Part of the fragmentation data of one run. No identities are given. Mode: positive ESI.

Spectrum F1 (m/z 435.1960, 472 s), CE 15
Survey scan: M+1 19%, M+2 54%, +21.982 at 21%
Ion m/z   rel. int.
===================
136.1112  79
186.9459  76
219.8381  54
234.9418  67
245.7404  75
262.1517  50
280.9553  82
297.1109  71
320.0250  51
322.7610  51
325.2635  58
336.7874  63
343.8246  71
358.8740  83
384.1861  63
401.1419  100
402.7646  54
408.3672  50
409.3327  64
422.2605  72
431.1380  80
432.6686  58

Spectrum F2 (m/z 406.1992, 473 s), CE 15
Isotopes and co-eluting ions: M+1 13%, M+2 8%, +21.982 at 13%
Ion m/z   rel. int.
===================
119.0853  50
139.0244  66
141.0715  52
152.0308  52
157.0998  100
166.9987  59
171.8145  50
214.0807  52
221.0566  61
241.1138  68
262.7866  50
269.7712  73
278.1948  52
293.3105  48
305.1546  55
348.1382  50
350.0371  52
356.0627  59
365.1959  91
370.8243  84
385.3109  57
387.2173  68

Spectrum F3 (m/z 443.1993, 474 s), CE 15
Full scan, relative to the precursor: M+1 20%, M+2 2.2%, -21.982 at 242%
Ion m/z   rel. int.
===================
163.1435  47
186.9161  21
214.1270  31
219.1001  28
264.7424  26
267.0907  53
267.1756  34
287.9493  31
326.2797  46
327.1088  29
333.1407  65
334.0744  79
337.1069  31
337.1651  24
352.2953  22
365.1349  28
370.3276  59
385.1940  100
408.7740  54
431.4058  38
433.6960  28
443.2027  24

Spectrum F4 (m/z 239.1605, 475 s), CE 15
Ion m/z   rel. int.
===================
124.9914  66
129.0697  46
142.0766  59
171.0646  56
174.1053  44
223.1068  76
224.1036  100

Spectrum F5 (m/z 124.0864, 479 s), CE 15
Ion m/z   rel. int.
===================
109.0653  100

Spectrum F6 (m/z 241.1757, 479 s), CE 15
Ion m/z   rel. int.
===================
103.0451  100
157.0872  74
215.0841  59
217.1792  54

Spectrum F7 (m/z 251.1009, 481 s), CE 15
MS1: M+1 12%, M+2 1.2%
Ion m/z   rel. int.
===================
99.9956   45
105.9833  28
107.0303  33
111.9248  45
112.0466  31
131.0846  31
138.1183  33
145.9361  30
162.9064  30
167.9236  42
168.8965  28
172.9889  30
176.8819  56
192.9535  33
195.2504  44
196.0556  29
214.0141  28
214.9691  31
221.1161  47
224.1153  41
230.9357  31
248.2769  100

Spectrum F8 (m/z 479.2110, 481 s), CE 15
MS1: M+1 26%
Ion m/z   rel. int.
===================
114.8858  43
134.0148  37
141.9717  49
185.0788  45
251.0980  76
252.1059  63
275.9900  92
291.2290  100
304.1552  45
306.2476  51
350.2641  51
356.0572  49
396.8380  37
401.3900  47
422.0785  51
423.1318  63
449.0317  61
458.2811  82
460.9247  43
472.3960  49
475.2595  57
479.2078  45

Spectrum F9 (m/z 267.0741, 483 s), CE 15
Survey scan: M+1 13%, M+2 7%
Ion m/z   rel. int.
===================
147.1118  52
169.0968  67
194.0905  100
202.0847  89
245.0558  70

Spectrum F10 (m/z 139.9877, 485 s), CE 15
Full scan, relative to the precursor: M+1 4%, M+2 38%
Ion m/z   rel. int.
===================
129.2360  100
135.5127  69

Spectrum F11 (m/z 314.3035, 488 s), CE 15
Ion m/z   rel. int.
===================
107.0701  59
112.9550  85
121.0654  96
132.0786  52
144.0832  100
155.0942  67
187.1255  67
190.1133  70
258.1663  74
286.1963  67
299.1079  85
299.1867  74

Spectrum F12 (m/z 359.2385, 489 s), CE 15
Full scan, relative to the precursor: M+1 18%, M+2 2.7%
Ion m/z   rel. int.
===================
105.8746  1
120.8746  1
125.9072  1
158.0742  1
164.0075  1
173.9903  1
184.9220  1
185.1133  1
207.0511  1
248.9219  1
249.7416  1
254.0775  1
262.8129  1
290.0507  1
325.7617  1
326.1809  1
326.1935  1
329.9209  1
337.8004  2
339.2247  1
356.1294  1
359.2389  100

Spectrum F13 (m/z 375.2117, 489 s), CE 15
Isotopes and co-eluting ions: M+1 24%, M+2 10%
Ion m/z   rel. int.
===================
99.9893   44
108.0447  65
115.8461  100
117.0683  92
159.7994  59
167.1049  47
170.1098  44
180.8613  44
201.9414  80
240.1657  44
250.8123  59
279.1450  68
279.9764  77
300.1227  56
312.3205  83
319.6786  47
335.1878  62
335.2139  41
341.8510  47
358.3081  83
359.6646  68

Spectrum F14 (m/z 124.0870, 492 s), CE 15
Ion m/z   rel. int.
===================
104.8951  59
106.0006  100
108.0384  47
109.0745  91
110.9750  49
113.0247  50
118.8980  88
124.0842  72

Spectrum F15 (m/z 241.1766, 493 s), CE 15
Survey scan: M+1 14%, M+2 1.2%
Ion m/z   rel. int.
===================
115.1437  38
138.9138  30
141.0674  45
147.1191  43
165.0643  53
167.0706  32
168.0938  70
175.1453  100
183.0876  34
196.9882  40
208.2202  55
209.0283  51
210.8797  32
214.7741  64
224.1161  36

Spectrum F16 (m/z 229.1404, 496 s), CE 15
Ion m/z   rel. int.
===================
105.0694  100
128.0619  70
157.0849  70
164.1109  89
201.1259  78
215.0172  70
221.2457  89

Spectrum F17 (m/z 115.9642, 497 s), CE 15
Ion m/z   rel. int.
===================
101.9786  58
104.9421  44
105.8630  37
107.8715  23
108.1190  26
112.0157  100
112.1324  23

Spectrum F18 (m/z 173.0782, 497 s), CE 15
Ion m/z   rel. int.
===================
131.0582  23
133.0632  100
145.0857  23
149.0820  32
153.0462  38

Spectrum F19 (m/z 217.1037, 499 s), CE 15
Ion m/z   rel. int.
===================
107.1007  25
129.0654  32
130.0697  100
150.9729  25
152.1577  51
154.0779  25
167.0285  24
203.0863  86

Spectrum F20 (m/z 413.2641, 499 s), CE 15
Ion m/z   rel. int.
===================
133.0662  49
142.0759  45
184.8894  32
232.9794  30
244.8885  38
281.0192  43
284.8066  40
307.1832  47
321.2669  36
341.7921  53
349.9463  100
373.0035  30

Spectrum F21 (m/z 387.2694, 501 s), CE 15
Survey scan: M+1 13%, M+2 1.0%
Ion m/z   rel. int.
===================
114.1000  9
149.0220  14
151.0545  10
158.0944  14
162.8255  9
164.0566  6
179.0121  5
199.1023  7
209.0381  6
236.1159  9
241.0798  7
251.0417  11
256.8538  5
265.8850  10
270.0793  14
313.9175  11
322.2875  12
326.3316  11
327.0766  9
329.1531  8
330.9200  13
387.2721  100

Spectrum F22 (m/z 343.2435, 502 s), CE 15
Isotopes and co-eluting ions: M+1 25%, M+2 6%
Ion m/z   rel. int.
===================
103.9499  77
167.9633  93
212.0408  67
222.1093  77
226.9856  73
233.0578  100
240.2321  60
255.1149  47
279.3421  60
298.8690  70
302.2411  80

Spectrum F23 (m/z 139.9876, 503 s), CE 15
Ion m/z   rel. int.
===================
128.0598  88
128.5703  100
133.8844  88

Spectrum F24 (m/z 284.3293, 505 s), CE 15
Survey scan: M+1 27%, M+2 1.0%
Ion m/z   rel. int.
===================
101.9007  70
114.9561  44
134.0943  36
145.0489  24
160.2037  34
198.0765  34
212.1413  65
217.8821  55
226.0251  41
229.1573  39
240.1082  26
241.0989  57
241.2393  27
284.3259  100

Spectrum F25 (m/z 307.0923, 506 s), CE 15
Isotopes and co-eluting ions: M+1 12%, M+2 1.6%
Ion m/z   rel. int.
===================
102.0471  46
128.0596  75
142.0780  58
142.9381  42
158.9585  49
161.1316  58
167.0903  42
176.1680  100
183.0299  42
184.8837  47
190.1213  92
192.8701  50
206.8632  44
240.1509  50
252.9854  53
261.0923  89
264.0722  78

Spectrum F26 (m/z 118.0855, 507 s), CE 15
Ion m/z   rel. int.
===================
118.0632  100

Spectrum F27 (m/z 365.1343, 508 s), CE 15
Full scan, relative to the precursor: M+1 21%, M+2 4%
Ion m/z   rel. int.
===================
117.0724  8
129.9954  10
137.8645  9
138.0287  7
138.8739  10
204.1162  10
218.2331  7
222.7676  9
226.8027  9
255.0383  9
276.8808  7
277.2231  8
278.2442  9
305.1243  7
310.7967  10
331.1150  10
337.6691  9
342.0042  8
345.8912  7
347.1179  9
349.1004  9
365.1352  100

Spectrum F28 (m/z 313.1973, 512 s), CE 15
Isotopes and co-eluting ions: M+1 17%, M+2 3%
Ion m/z   rel. int.
===================
133.9817  100
160.1106  46
180.8671  41
209.0567  76
268.2604  66
271.1088  37
281.7600  59
293.9214  54
298.7157  46
310.9392  49
313.1940  66

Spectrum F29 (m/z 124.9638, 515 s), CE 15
Ion m/z   rel. int.
===================
124.0890  100
125.3021  59

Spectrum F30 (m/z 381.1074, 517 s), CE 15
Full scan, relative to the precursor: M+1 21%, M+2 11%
Ion m/z   rel. int.
===================
128.9823  73
156.0009  41
204.0181  37
220.1623  41
230.2868  51
237.1192  42
241.8612  55
246.7388  37
263.1837  100
273.1761  38
275.0865  47
282.9483  37
294.9384  47
307.1917  63
308.3240  40
324.2678  61
326.2066  42
350.7117  39
351.3228  64
370.3441  51
371.7953  43
372.6651  39

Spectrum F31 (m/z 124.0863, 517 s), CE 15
Ion m/z   rel. int.
===================
122.1722  100

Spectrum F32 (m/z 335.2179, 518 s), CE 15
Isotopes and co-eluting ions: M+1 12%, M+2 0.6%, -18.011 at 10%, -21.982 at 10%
Ion m/z   rel. int.
===================
159.1156  58
164.9296  68
179.0835  76
214.1656  100
224.0893  50
245.0151  68
278.1363  41
335.2137  53

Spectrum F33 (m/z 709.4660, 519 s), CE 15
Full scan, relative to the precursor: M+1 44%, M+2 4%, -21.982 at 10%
Ion m/z   rel. int.
===================
146.1023  51
186.9156  47
287.1408  49
332.8586  100
372.8560  47
391.1336  65
391.8307  49
429.0218  45
506.7534  51
522.7840  53
543.8394  78
559.4008  55
560.6801  45
577.7354  63
578.3396  73
606.6813  45
631.3509  55
648.4612  51
669.0422  67
677.9301  45
683.7220  45
684.4055  80

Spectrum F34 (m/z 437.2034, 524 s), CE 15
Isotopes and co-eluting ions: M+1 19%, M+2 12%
Ion m/z   rel. int.
===================
127.0070  100
128.9524  37
159.0825  36
173.0013  31
184.8943  35
221.0090  38
249.0423  37
300.8831  81
301.1752  37
312.3012  50
315.1191  50
316.1229  27
344.8110  42
392.1130  31
411.2099  31
423.2893  33

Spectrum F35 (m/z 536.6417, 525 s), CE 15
Ion m/z   rel. int.
===================
113.8934  7
118.9218  6
119.9970  5
128.9215  6
129.8628  9
147.0840  6
184.1051  6
188.1739  7
224.0993  8
300.2246  8
317.6831  6
363.6702  7
395.1364  6
421.3796  6
428.8872  6
437.7470  6
445.8424  6
463.0801  6
470.2711  7
475.3108  6
487.9423  5
536.6380  100

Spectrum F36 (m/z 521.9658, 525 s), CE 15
Ion m/z   rel. int.
===================
104.1064  3
125.0263  4
150.9525  3
161.1298  4
331.6814  4
357.1520  5
389.4293  3
401.0603  4
418.6690  3
419.4341  3
420.2267  3
440.2507  6
441.7321  3
459.4568  3
463.7498  4
493.6010  3
507.2755  3
509.2756  3
514.0214  3
515.2708  3
520.3283  3
521.9629  100

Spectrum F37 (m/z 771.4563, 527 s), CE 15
Ion m/z   rel. int.
===================
163.0434  3
236.9795  3
260.8667  3
431.4111  3
492.6731  3
502.0171  3
511.9438  3
575.1538  3
602.0452  2
617.3234  4
647.6375  2
666.0322  2
666.3175  2
673.2098  2
705.4155  5
705.9132  6
706.2750  2
709.3962  3
713.4125  3
736.9240  7
756.7513  2
771.4539  100

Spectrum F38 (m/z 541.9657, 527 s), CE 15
Ion m/z   rel. int.
===================
120.0446  52
130.9670  57
180.8954  45
185.1168  48
224.0302  85
243.8279  55
252.8761  100
257.1621  42
260.0235  68
284.8132  70
323.8637  85
346.7903  55
366.8697  55
371.2267  57
381.2307  50
423.7578  88
451.2206  45
465.9534  70
485.2612  48
516.9876  48
524.9352  57
541.9598  72

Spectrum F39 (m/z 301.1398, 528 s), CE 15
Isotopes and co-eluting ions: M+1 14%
Ion m/z   rel. int.
===================
111.1227  61
135.0190  85
135.8851  67
138.9641  65
154.8439  65
170.0974  59
171.9734  69
178.0784  67
181.8217  60
182.9383  87
201.9646  78
230.8776  72
239.8935  93
243.9663  63
252.0685  69
258.0398  59
258.1487  63
259.1079  63
260.9001  91
265.2194  76
296.2369  61
298.2350  100

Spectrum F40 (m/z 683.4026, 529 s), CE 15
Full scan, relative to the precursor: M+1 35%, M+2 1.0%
Ion m/z   rel. int.
===================
273.1356  1
296.8703  1
315.1774  1
328.2558  1
349.2799  1
382.9525  1
393.3680  1
405.8405  2
410.6968  1
444.7815  1
498.8734  2
548.3468  1
548.9904  2
571.7085  1
640.3505  2
649.0715  1
649.3932  2
654.3712  1
657.1000  1
662.2393  1
670.5743  1
683.4049  100

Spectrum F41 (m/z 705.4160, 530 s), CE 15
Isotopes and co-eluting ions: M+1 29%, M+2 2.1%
Ion m/z   rel. int.
===================
156.9523  5
184.8916  5
199.0945  4
271.1498  4
305.1777  6
334.8518  5
399.8116  4
445.3246  10
458.2253  4
553.9844  6
577.3730  5
597.2125  5
602.1348  9
602.6356  10
618.5936  5
639.3723  9
666.4974  6
695.2454  4
696.2501  4
703.7195  4
705.4072  58
705.4197  100

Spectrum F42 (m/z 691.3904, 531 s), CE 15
Ion m/z   rel. int.
===================
187.2066  24
351.8679  29
352.8974  22
420.4861  24
440.7744  21
453.9779  23
461.1257  29
471.1732  26
471.8028  25
471.9926  37
483.7065  27
491.0683  21
539.9171  28
570.0687  22
573.3467  30
574.3469  22
595.3507  33
613.0657  38
644.3279  34
668.7141  24
691.3866  70
691.4006  100

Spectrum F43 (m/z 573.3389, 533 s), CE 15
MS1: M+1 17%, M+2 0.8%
Ion m/z   rel. int.
===================
125.0591  3
162.0435  5
183.0454  3
200.8612  6
218.8285  4
245.2000  6
271.1228  4
295.1818  5
303.1349  4
304.2320  3
304.8482  4
332.8353  4
373.1643  3
375.1898  3
381.7431  4
391.1952  6
416.7436  3
425.2955  4
456.2625  4
511.9190  5
565.3345  4
573.3373  100

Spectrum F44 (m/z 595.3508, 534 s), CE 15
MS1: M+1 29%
Ion m/z   rel. int.
===================
148.9267  5
187.1474  6
191.0384  7
214.9187  6
241.0481  8
256.9500  10
262.0187  6
308.8344  7
314.2741  5
347.9062  8
387.0630  15
438.7645  6
447.4452  9
447.6808  6
449.2338  7
462.7370  14
462.8574  7
479.1516  7
520.2638  7
526.6380  18
573.3416  6
595.3522  100

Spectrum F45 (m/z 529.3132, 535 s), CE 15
Ion m/z   rel. int.
===================
129.0203  6
140.0642  15
158.0615  7
196.8721  11
217.0823  6
229.1085  9
283.0722  6
295.2645  6
315.1813  7
346.7779  6
369.1212  10
375.1990  14
405.2224  11
442.2605  8
463.2543  7
470.8395  6
492.9646  7
512.0998  10
513.3578  6
515.5836  6
523.2753  8
529.3093  100

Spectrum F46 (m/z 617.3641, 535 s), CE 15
Ion m/z   rel. int.
===================
107.0481  7
109.0266  16
203.0302  7
233.0773  7
254.9011  10
263.8615  6
264.0561  15
287.2411  20
303.1386  10
331.1766  13
348.1386  6
360.7661  9
363.1867  6
375.1228  6
437.6983  6
444.3667  7
456.2540  7
460.1893  8
546.3705  7
578.6873  15
596.3707  8
617.3711  100

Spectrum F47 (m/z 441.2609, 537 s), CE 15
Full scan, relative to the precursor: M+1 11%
Ion m/z   rel. int.
===================
99.9911   7
179.8915  7
202.0460  6
225.9431  6
230.1884  10
243.7818  7
249.3131  8
253.9613  7
264.9739  6
267.0984  7
276.1512  7
294.8754  11
306.0757  6
318.6600  7
321.1143  6
325.0763  9
331.1679  11
338.0092  6
348.7100  6
361.2694  7
412.4196  10
441.2606  100

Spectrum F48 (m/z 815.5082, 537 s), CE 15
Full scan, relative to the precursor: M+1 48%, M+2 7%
Ion m/z   rel. int.
===================
199.0969  1
287.1477  1
434.0760  1
435.2099  1
464.3524  1
719.9660  1
729.4028  1
778.2208  1
815.5084  100

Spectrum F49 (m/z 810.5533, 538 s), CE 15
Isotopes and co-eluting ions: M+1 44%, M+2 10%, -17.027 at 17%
Ion m/z   rel. int.
===================
121.0647  13
133.0892  15
151.8534  13
225.7945  17
247.2066  36
278.9169  11
293.7454  10
317.2451  16
349.9311  11
371.1069  12
373.7112  19
389.0342  11
462.6644  19
547.6130  15
687.5073  16
701.3746  18
755.8367  17
765.4776  11
793.5189  14
793.5366  32
793.5949  12
810.5512  100

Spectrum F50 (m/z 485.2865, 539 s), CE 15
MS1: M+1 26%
Ion m/z   rel. int.
===================
142.9421  14
163.1023  28
184.8879  30
215.0862  15
216.8383  23
216.9171  15
222.9928  20
280.8351  21
299.1830  27
328.8518  21
345.2038  27
345.2404  16
361.1647  31
367.8469  28
387.8093  16
397.4566  18
433.6634  22
440.2577  40
445.2535  21
448.2639  19
461.1704  31
485.2880  100

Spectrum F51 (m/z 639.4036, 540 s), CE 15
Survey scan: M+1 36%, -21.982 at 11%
Ion m/z   rel. int.
===================
111.0178  1
127.0352  1
203.9805  1
243.1204  1
261.8702  1
271.1525  1
375.1948  1
445.6534  1
454.8224  1
524.0193  1
553.2883  1
553.2984  1
559.1600  1
639.4031  100

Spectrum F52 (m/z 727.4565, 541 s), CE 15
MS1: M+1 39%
Ion m/z   rel. int.
===================
154.9148  2
156.0756  2
208.1509  2
224.9387  2
271.9884  1
284.8686  2
293.7519  3
311.1331  2
311.2181  2
311.6949  2
336.8505  2
344.2212  2
349.0552  3
362.7654  2
390.8083  2
408.2968  2
503.0116  2
608.4124  2
643.0026  2
673.1183  2
721.4484  2
727.4542  100

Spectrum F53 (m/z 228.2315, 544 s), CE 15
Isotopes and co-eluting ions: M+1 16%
Ion m/z   rel. int.
===================
106.0543  54
115.0545  80
130.0626  30
130.1252  42
142.0789  76
149.0892  98
151.0528  94
155.0602  82
160.0772  100
170.0830  36
171.0927  50
180.8468  28
184.0980  58
215.0812  46

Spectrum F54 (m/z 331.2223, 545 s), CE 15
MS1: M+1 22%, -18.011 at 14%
Ion m/z   rel. int.
===================
127.0176  23
129.9808  35
137.0697  25
158.8106  24
169.9834  22
174.1035  23
179.9847  22
180.8952  31
191.1137  28
223.0071  43
238.9991  27
259.2500  26
266.3004  23
288.7554  27
290.3239  22
293.0974  33
307.6891  23
313.1341  25
320.1420  39
326.9541  24
328.0180  24
331.2185  100

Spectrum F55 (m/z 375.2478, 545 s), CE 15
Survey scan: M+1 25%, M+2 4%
Ion m/z   rel. int.
===================
124.0841  13
133.0595  11
150.0375  10
150.8240  10
165.1470  5
169.1365  7
172.9610  7
184.8864  12
184.8903  6
186.1296  16
212.0535  17
218.1329  7
220.1293  7
255.2316  10
293.1834  9
294.2266  13
311.2666  12
317.2102  8
321.1925  8
335.2898  18
368.7566  8
375.2482  100

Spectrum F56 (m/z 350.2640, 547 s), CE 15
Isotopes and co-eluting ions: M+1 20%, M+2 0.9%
Ion m/z   rel. int.
===================
101.8660  100
107.0385  85
143.0852  63
152.9865  33
162.0121  43
210.1208  37
217.0891  70
243.1737  37
292.0983  48
310.0496  46
333.1141  63
335.2964  52

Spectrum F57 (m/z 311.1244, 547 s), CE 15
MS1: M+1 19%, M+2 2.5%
Ion m/z   rel. int.
===================
142.0727  100
210.1276  28
223.8190  42
226.1201  52
227.0854  60
251.1086  30
254.1308  46
255.1142  70
268.0917  46

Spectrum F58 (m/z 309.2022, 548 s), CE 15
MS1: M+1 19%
Ion m/z   rel. int.
===================
109.9079  18
114.0954  17
132.8688  16
156.0400  17
168.1206  19
180.9386  14
196.0595  17
197.0276  14
201.0947  28
212.1202  23
224.8665  16
227.7915  25
232.7941  18
250.1459  14
276.9681  22
279.2616  15
282.8041  15
285.7357  20
290.7678  14
293.1834  18
302.7549  19
309.2043  100

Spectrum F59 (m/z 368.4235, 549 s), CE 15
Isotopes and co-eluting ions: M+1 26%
Ion m/z   rel. int.
===================
120.0577  1
121.0644  1
140.0714  1
146.0706  1
191.9105  1
196.0870  2
215.0247  3
235.0113  1
248.2193  1
255.0524  1
256.1298  1
266.9969  1
268.9767  1
270.0424  2
279.9432  2
301.1249  2
302.3748  1
324.3222  1
324.3315  1
329.0142  1
335.3396  1
368.4231  100

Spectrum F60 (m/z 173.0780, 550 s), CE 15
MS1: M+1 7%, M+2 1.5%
Ion m/z   rel. int.
===================
120.0661  74
130.8581  30
133.0833  33
135.1010  50
142.0649  54
144.0804  70
149.0823  67
158.0943  65
159.1065  100
160.0348  48
170.2141  59

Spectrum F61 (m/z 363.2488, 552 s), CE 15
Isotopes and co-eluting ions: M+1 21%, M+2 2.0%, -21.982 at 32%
Ion m/z   rel. int.
===================
143.0863  22
159.1183  33
161.1310  100
177.0891  30
183.1150  36
193.0861  27
266.2809  46
274.1974  27
276.0909  34
304.1439  48
311.0760  24
322.8656  22
323.1854  27
327.0432  25
363.2478  84

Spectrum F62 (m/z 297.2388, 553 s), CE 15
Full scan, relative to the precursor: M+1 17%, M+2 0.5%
Ion m/z   rel. int.
===================
123.0904  26
126.8805  26
130.8457  22
148.0272  42
150.8325  43
161.0633  22
161.8307  27
182.0782  30
199.0730  23
208.1282  35
211.8816  26
216.9679  28
226.2617  21
238.7972  24
239.8779  21
251.2080  24
262.1674  24
277.1703  31
283.8770  31
290.9343  23
295.2867  31
297.2422  100

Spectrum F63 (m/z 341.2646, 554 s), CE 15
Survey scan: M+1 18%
Ion m/z   rel. int.
===================
103.0545  3
136.8298  3
137.1337  3
166.0879  4
175.1209  3
177.0564  5
180.0762  3
217.1069  2
220.9795  3
223.2375  3
224.0219  3
226.2009  3
229.8658  4
230.1939  4
240.1216  3
240.2299  3
294.8586  3
299.1977  3
326.8340  4
327.6720  3
337.2815  3
341.2652  100

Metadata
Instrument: Waters SYNAPT G2-S
